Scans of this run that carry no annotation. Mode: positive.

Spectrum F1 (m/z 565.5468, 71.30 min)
mz[123.1134] = 22
mz[127.1624] = 18
mz[136.1277] = 16
mz[149.0783] = 16
mz[151.1605] = 27
mz[169.0848] = 21
mz[225.2095] = 18
mz[226.2517] = 14
mz[239.2031] = 100
mz[253.0498] = 30
mz[281.3220] = 27
mz[282.3189] = 14
mz[285.2831] = 18
mz[290.2579] = 54
mz[291.2935] = 50
mz[307.2977] = 24
mz[308.2298] = 38
mz[309.2422] = 30
mz[318.2726] = 15
mz[322.3758] = 19
mz[325.0790] = 15
mz[362.0330] = 14

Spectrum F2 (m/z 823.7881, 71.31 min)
mz[145.1675] = 5
mz[184.0730] = 100
mz[185.0757] = 15
mz[341.8047] = 5
mz[362.9040] = 5
mz[512.2039] = 5
mz[515.0652] = 5
mz[707.8955] = 5
mz[715.6138] = 6

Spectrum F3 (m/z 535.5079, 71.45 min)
mz[127.0789] = 18
mz[155.1807] = 31
mz[163.1691] = 30
mz[169.1476] = 21
mz[177.1302] = 58
mz[191.1499] = 24
mz[219.1648] = 36
mz[223.0889] = 28
mz[237.1653] = 63
mz[279.1838] = 57
mz[281.2216] = 100
mz[295.2558] = 31
mz[365.3618] = 15
mz[374.3631] = 22
mz[380.2549] = 18
mz[416.8569] = 18
mz[461.4258] = 35
mz[475.0309] = 89
mz[475.8936] = 58
mz[478.4308] = 15
mz[493.2924] = 25
mz[517.7058] = 28

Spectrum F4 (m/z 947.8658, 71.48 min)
mz[311.3035] = 64
mz[577.4951] = 23
mz[603.6394] = 21
mz[605.7200] = 76
mz[638.5264] = 25
mz[654.7172] = 18
mz[663.6207] = 100
mz[664.5919] = 61
mz[665.6846] = 26
mz[666.6044] = 31
mz[667.5242] = 31
mz[690.9684] = 14
mz[717.4922] = 18
mz[773.5367] = 16
mz[831.1744] = 24
mz[887.9567] = 42
mz[888.8920] = 25
mz[889.8430] = 44
mz[890.6782] = 19
mz[918.8730] = 17
mz[929.7545] = 79
mz[930.7449] = 47

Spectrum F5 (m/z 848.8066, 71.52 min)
mz[243.1465] = 35
mz[312.2051] = 69
mz[425.9277] = 14
mz[468.3349] = 19
mz[483.5894] = 28
mz[492.5217] = 12
mz[522.2971] = 50
mz[539.3636] = 20
mz[580.8669] = 52
mz[582.2972] = 22
mz[588.5588] = 49
mz[589.6890] = 53
mz[676.0559] = 35
mz[695.4635] = 23
mz[790.2129] = 100
mz[806.6362] = 20
mz[830.3065] = 18
mz[831.3975] = 71
mz[832.5804] = 10

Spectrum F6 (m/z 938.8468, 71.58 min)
mz[589.6551] = 12
mz[591.6791] = 12
mz[592.6031] = 26
mz[593.6042] = 29
mz[627.7325] = 7
mz[639.6301] = 7
mz[653.6776] = 15
mz[654.6377] = 7
mz[655.6642] = 11
mz[681.6654] = 5
mz[920.8276] = 10
mz[921.8385] = 100

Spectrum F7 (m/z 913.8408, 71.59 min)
mz[563.5542] = 9
mz[564.6198] = 15
mz[603.6842] = 4
mz[614.6437] = 10
mz[629.5859] = 4
mz[631.6547] = 13
mz[654.5444] = 5
mz[657.6260] = 8
mz[895.5963] = 8
mz[896.8190] = 100

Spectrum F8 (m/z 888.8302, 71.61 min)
mz[462.7527] = 4
mz[512.6089] = 5
mz[530.5869] = 6
mz[558.5275] = 15
mz[575.6621] = 7
mz[577.0121] = 5
mz[578.6546] = 12
mz[603.6832] = 38
mz[604.7119] = 100
mz[605.6869] = 26
mz[606.5142] = 46
mz[631.6473] = 27
mz[632.5349] = 83
mz[633.4330] = 8
mz[636.6893] = 10
mz[660.6988] = 10
mz[754.8289] = 5
mz[756.3330] = 5
mz[848.9575] = 6
mz[870.8732] = 46

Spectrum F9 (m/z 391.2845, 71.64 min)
mz[113.1254] = 16
mz[149.0321] = 78
mz[167.0963] = 17
mz[251.2191] = 5
mz[261.1642] = 17
mz[279.0969] = 100
mz[331.1563] = 6
mz[347.3855] = 5
mz[373.3583] = 20
mz[374.3997] = 5

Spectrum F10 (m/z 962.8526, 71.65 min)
mz[98.9885] = 34
mz[101.0287] = 29
mz[251.8170] = 35
mz[311.2945] = 100
mz[383.3275] = 32
mz[503.5573] = 28
mz[550.4120] = 31
mz[553.8895] = 35
mz[578.2849] = 36
mz[627.5444] = 36
mz[652.5507] = 44
mz[656.5598] = 49
mz[658.5759] = 40
mz[680.5626] = 37
mz[687.7935] = 36
mz[706.9272] = 30
mz[900.7568] = 35

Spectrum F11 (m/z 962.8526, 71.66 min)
mz[312.2783] = 9
mz[598.2756] = 10
mz[599.6399] = 8
mz[623.6421] = 13
mz[624.8113] = 12
mz[625.5621] = 26
mz[651.6402] = 45
mz[652.6176] = 38
mz[653.6575] = 29
mz[654.5818] = 11
mz[655.6644] = 11
mz[677.6742] = 24
mz[678.5959] = 33
mz[679.6642] = 100
mz[680.6689] = 68
mz[681.7632] = 22
mz[682.7704] = 17
mz[705.5762] = 20
mz[706.5817] = 8
mz[707.6952] = 10
mz[944.0337] = 9
mz[944.8743] = 10

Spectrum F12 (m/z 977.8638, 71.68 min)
mz[305.0760] = 31
mz[441.1687] = 14
mz[574.7099] = 20
mz[579.1572] = 10
mz[655.3494] = 13
mz[673.9341] = 15
mz[695.4716] = 50
mz[696.5499] = 11
mz[709.6108] = 11
mz[721.6138] = 12
mz[749.5055] = 11
mz[916.6610] = 25
mz[917.9033] = 100
mz[919.8855] = 17
mz[939.3138] = 12
mz[939.9948] = 11
mz[940.9978] = 14
mz[947.7561] = 10
mz[949.1210] = 14
mz[950.9839] = 13
mz[959.0143] = 28
mz[959.9323] = 60

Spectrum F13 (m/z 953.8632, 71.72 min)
mz[201.8897] = 23
mz[377.2800] = 19
mz[546.3945] = 22
mz[575.6616] = 39
mz[605.2319] = 20
mz[631.7958] = 19
mz[648.7426] = 30
mz[669.5879] = 17
mz[671.7336] = 41
mz[799.2164] = 36
mz[809.7281] = 26
mz[832.6490] = 22
mz[878.9226] = 26
mz[893.8213] = 56
mz[896.0767] = 19
mz[897.0665] = 25
mz[906.5830] = 19
mz[909.8553] = 27
mz[928.3171] = 34
mz[934.8793] = 83
mz[936.1812] = 100
mz[937.0035] = 58

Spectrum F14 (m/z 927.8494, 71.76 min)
mz[309.2398] = 9
mz[353.4106] = 10
mz[442.3464] = 10
mz[546.3062] = 11
mz[582.6205] = 17
mz[617.6824] = 23
mz[629.5215] = 23
mz[631.7872] = 19
mz[643.5978] = 14
mz[645.4487] = 100
mz[646.2415] = 22
mz[646.9071] = 13
mz[671.5828] = 14
mz[677.4420] = 11
mz[869.8925] = 13
mz[871.1221] = 13
mz[885.1431] = 14
mz[896.7046] = 12
mz[909.0509] = 10
mz[910.0381] = 15
mz[911.1108] = 24
mz[916.1093] = 20

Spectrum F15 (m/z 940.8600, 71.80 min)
mz[591.6575] = 8
mz[592.6827] = 12
mz[593.6375] = 11
mz[613.5246] = 7
mz[641.7586] = 6
mz[659.6318] = 4
mz[880.8586] = 16
mz[921.8690] = 5
mz[922.9341] = 15
mz[923.9037] = 100

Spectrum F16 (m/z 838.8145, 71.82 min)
mz[184.1765] = 8
mz[537.5214] = 12
mz[538.6277] = 9
mz[551.6687] = 35
mz[552.5121] = 7
mz[557.5712] = 26
mz[561.5710] = 6
mz[563.5768] = 7
mz[564.6000] = 7
mz[565.5942] = 100
mz[579.6284] = 19
mz[583.5778] = 19
mz[761.5031] = 23
mz[767.8213] = 7
mz[778.6624] = 10
mz[779.6212] = 44
mz[780.9506] = 11
mz[791.7153] = 30
mz[803.8018] = 6
mz[807.5723] = 5
mz[820.8469] = 50
mz[821.9688] = 35

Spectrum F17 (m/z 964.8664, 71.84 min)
mz[311.2838] = 92
mz[312.3066] = 100
mz[348.2683] = 16
mz[588.8260] = 16
mz[610.6599] = 14
mz[637.5575] = 15
mz[650.5850] = 15
mz[653.7145] = 22
mz[655.6298] = 29
mz[656.4295] = 26
mz[679.6665] = 36
mz[680.6411] = 17
mz[691.4908] = 17
mz[734.8091] = 16
mz[853.8783] = 18
mz[891.1858] = 18
mz[904.9026] = 23
mz[905.7849] = 21
mz[946.1608] = 86
mz[946.9670] = 42
mz[948.0980] = 74
mz[949.2301] = 26

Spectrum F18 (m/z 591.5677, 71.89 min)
mz[121.1264] = 26
mz[135.1001] = 24
mz[151.1484] = 19
mz[156.1985] = 14
mz[163.1045] = 17
mz[177.1709] = 11
mz[179.1225] = 22
mz[191.1357] = 11
mz[192.1903] = 15
mz[209.1989] = 17
mz[251.1330] = 14
mz[265.2791] = 19
mz[267.3327] = 19
mz[289.2536] = 47
mz[290.3190] = 76
mz[291.3241] = 36
mz[307.2470] = 85
mz[308.3281] = 100
mz[323.2757] = 42
mz[324.2724] = 17
mz[333.1158] = 14
mz[517.5192] = 22

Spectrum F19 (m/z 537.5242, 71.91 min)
mz[99.1368] = 5
mz[123.0740] = 9
mz[127.1126] = 15
mz[137.1494] = 11
mz[141.1239] = 10
mz[151.1886] = 7
mz[155.1936] = 17
mz[169.1842] = 17
mz[225.2527] = 28
mz[239.2281] = 21
mz[263.2412] = 22
mz[269.3214] = 4
mz[281.2145] = 100
mz[297.3194] = 30
mz[519.1982] = 8
mz[520.1570] = 21
mz[521.0933] = 8

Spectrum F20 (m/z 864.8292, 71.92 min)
mz[564.5077] = 44
mz[565.6084] = 23
mz[577.6658] = 4
mz[579.5784] = 7
mz[589.7697] = 8
mz[590.6169] = 27
mz[591.6680] = 23
mz[605.6854] = 12
mz[609.4318] = 5
mz[847.8409] = 100
mz[864.8278] = 13

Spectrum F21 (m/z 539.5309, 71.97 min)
mz[99.1080] = 9
mz[114.0994] = 8
mz[126.0752] = 7
mz[127.1198] = 10
mz[137.1081] = 16
mz[138.1746] = 39
mz[142.1468] = 5
mz[157.0979] = 8
mz[166.1273] = 7
mz[169.0403] = 20
mz[226.2522] = 100
mz[227.2631] = 9
mz[240.2892] = 14
mz[263.2722] = 9
mz[281.0885] = 30
mz[282.3110] = 55
mz[283.2736] = 25
mz[292.2967] = 10
mz[297.2740] = 27
mz[300.2575] = 11
mz[479.4772] = 23
mz[521.3175] = 14

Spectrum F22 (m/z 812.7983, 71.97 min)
mz[161.9449] = 12
mz[184.0181] = 20
mz[217.1891] = 28
mz[314.2117] = 17
mz[398.4586] = 13
mz[448.4724] = 10
mz[463.5340] = 19
mz[487.3481] = 11
mz[489.2938] = 21
mz[547.0635] = 16
mz[641.6630] = 39
mz[684.8057] = 18
mz[739.0558] = 38
mz[752.8893] = 16
mz[755.8141] = 21
mz[770.2358] = 16
mz[777.9723] = 21
mz[781.1798] = 35
mz[784.8977] = 18
mz[794.9966] = 100
mz[797.4508] = 46
mz[805.5743] = 20

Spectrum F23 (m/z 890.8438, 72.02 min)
mz[185.0856] = 7
mz[563.6101] = 10
mz[565.5628] = 22
mz[577.6280] = 7
mz[591.7515] = 28
mz[602.4915] = 9
mz[605.6425] = 9
mz[607.3885] = 11
mz[631.3718] = 10
mz[638.7726] = 16
mz[650.2582] = 13
mz[697.0510] = 13
mz[718.5863] = 9
mz[779.2489] = 19
mz[814.8116] = 15
mz[830.9041] = 19
mz[832.9752] = 14
mz[835.9016] = 8
mz[842.7333] = 18
mz[847.9968] = 15
mz[873.0969] = 17
mz[873.8529] = 100

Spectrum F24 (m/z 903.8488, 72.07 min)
mz[577.7151] = 5
mz[580.5518] = 8
mz[601.0820] = 7
mz[602.6188] = 4
mz[603.6639] = 44
mz[604.5826] = 100
mz[606.7542] = 7
mz[621.5856] = 8
mz[630.4399] = 12
mz[632.7027] = 6
mz[701.7550] = 10
mz[710.0823] = 5
mz[755.5535] = 5
mz[773.4979] = 5
mz[842.3842] = 9
mz[843.5508] = 12
mz[844.6171] = 9
mz[845.7610] = 10
mz[867.8474] = 6
mz[869.9227] = 5
mz[885.9452] = 13
mz[886.9441] = 67

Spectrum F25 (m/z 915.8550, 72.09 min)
mz[369.4226] = 5
mz[557.5739] = 6
mz[561.8126] = 12
mz[564.7318] = 11
mz[566.6903] = 7
mz[585.8064] = 15
mz[603.6075] = 26
mz[605.5309] = 7
mz[613.8522] = 8
mz[615.5982] = 5
mz[631.7136] = 47
mz[633.6780] = 16
mz[642.7639] = 14
mz[657.6598] = 11
mz[659.7388] = 77
mz[677.6985] = 9
mz[687.6576] = 7
mz[855.9065] = 9
mz[857.8655] = 6
mz[873.9786] = 5
mz[897.7004] = 41
mz[898.9603] = 100

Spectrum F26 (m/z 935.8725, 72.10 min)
mz[550.5629] = 12
mz[551.5579] = 15
mz[577.7062] = 9
mz[578.6489] = 32
mz[579.5712] = 39
mz[580.5613] = 23
mz[604.6050] = 11
mz[605.6050] = 24
mz[606.6144] = 56
mz[607.6396] = 74
mz[608.7014] = 61
mz[632.6362] = 23
mz[633.6637] = 55
mz[634.6774] = 90
mz[635.6326] = 100
mz[636.6366] = 79
mz[660.6710] = 24
mz[661.6599] = 51
mz[662.7721] = 50
mz[663.7489] = 9
mz[917.8478] = 10
mz[918.9116] = 88

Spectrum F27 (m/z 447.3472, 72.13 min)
mz[85.0798] = 11
mz[99.1254] = 9
mz[141.1501] = 62
mz[288.2535] = 7
mz[289.1507] = 100
mz[307.1841] = 27

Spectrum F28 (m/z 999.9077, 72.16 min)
mz[149.1148] = 50
mz[151.0013] = 42
mz[224.9655] = 45
mz[263.1161] = 56
mz[313.8640] = 48
mz[385.9487] = 46
mz[388.0314] = 52
mz[413.6693] = 56
mz[455.5592] = 45
mz[545.9678] = 50
mz[563.4992] = 51
mz[747.5018] = 100
mz[936.8890] = 48

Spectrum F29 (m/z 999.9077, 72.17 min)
mz[392.4388] = 28
mz[550.2582] = 15
mz[575.5459] = 15
mz[630.7332] = 16
mz[673.4343] = 21
mz[688.0577] = 39
mz[729.5938] = 28
mz[746.4877] = 16
mz[747.6714] = 42
mz[864.5800] = 22
mz[867.7325] = 20
mz[888.0061] = 17
mz[939.9714] = 16
mz[955.0255] = 26
mz[962.6128] = 36
mz[963.2241] = 26
mz[964.9823] = 47
mz[967.6375] = 18
mz[972.2064] = 15
mz[981.2500] = 70
mz[982.1858] = 100
mz[982.9585] = 29

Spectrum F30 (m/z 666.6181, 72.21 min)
mz[144.8157] = 5
mz[151.9751] = 6
mz[188.7805] = 7
mz[311.2941] = 100
mz[320.6736] = 6
mz[354.1869] = 7
mz[432.2324] = 5
mz[496.2717] = 9
mz[497.2768] = 13
mz[498.2720] = 17
mz[550.8660] = 14
mz[554.3353] = 18
mz[570.7045] = 6
mz[572.2156] = 6
mz[597.8717] = 7

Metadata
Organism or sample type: Homo sapiens
Acquired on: LTQ Orbitrap Velos
Study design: Human Calu-3 lung cells were infected with pandemic H1N1 influenza virus (Cal04) or mock-infected, and lipids were profiled over a time course. Five biological replicates per condition and time point were collected.
Method: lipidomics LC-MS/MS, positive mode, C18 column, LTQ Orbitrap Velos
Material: cultured lung cells, lipid extract
Treatment: pandemic H1N1 influenza virus (Cal04)
Strain: Calu-3
Extract: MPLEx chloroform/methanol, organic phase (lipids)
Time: 0 h
Title: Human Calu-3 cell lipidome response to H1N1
